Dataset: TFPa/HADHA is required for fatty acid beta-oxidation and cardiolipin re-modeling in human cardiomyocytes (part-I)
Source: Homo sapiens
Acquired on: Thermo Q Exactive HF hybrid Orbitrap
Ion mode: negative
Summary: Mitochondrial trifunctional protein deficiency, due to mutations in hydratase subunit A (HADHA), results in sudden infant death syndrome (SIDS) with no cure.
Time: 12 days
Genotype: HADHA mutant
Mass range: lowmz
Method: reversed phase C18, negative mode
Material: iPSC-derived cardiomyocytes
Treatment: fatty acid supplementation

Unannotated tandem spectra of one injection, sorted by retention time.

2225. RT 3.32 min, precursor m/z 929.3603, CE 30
78.9577:55 220.7424:1 257.2900:1 295.9477:1 329.1938:1 409.1571:2 571.1650:17 608.2830:1 901.3644:18 929.3605:100

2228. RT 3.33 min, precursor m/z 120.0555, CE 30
75.0151:6 92.0836:7 95.0988:6 120.0554:100

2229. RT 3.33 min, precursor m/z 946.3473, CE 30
78.9575:42 186.1685:26 304.2567:100 421.1659:25 708.9904:31 871.5569:33

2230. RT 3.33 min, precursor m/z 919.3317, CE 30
70.4604:3 81.1715:4 102.1469:4 200.3898:3 374.5473:4 919.3320:100

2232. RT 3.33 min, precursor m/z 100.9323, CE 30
99.9246:77 100.9324:100 100.9665:2

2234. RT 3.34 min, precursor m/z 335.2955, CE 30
83.8219:1 216.2834:1 265.0490:2 335.2957:100

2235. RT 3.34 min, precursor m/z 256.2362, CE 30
184.0426:7 190.8319:1 256.2363:100

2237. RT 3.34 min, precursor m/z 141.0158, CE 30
94.9813:46 141.0192:100

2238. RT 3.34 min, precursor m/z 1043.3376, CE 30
99.9247:3 100.9323:27 115.9195:100 116.9273:2 158.9745:36 283.8659:1 358.0956:1 808.1653:1 896.4583:1 998.6463:1

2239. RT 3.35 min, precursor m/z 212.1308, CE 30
92.0493:30 134.0268:6 136.0427:23 141.0004:31 146.0965:44 148.1121:100 156.0114:21

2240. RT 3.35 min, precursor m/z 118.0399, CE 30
91.0286:55 100.9247:23 118.0397:100

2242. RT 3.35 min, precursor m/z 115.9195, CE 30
89.0132:32 99.9246:15 115.9195:100
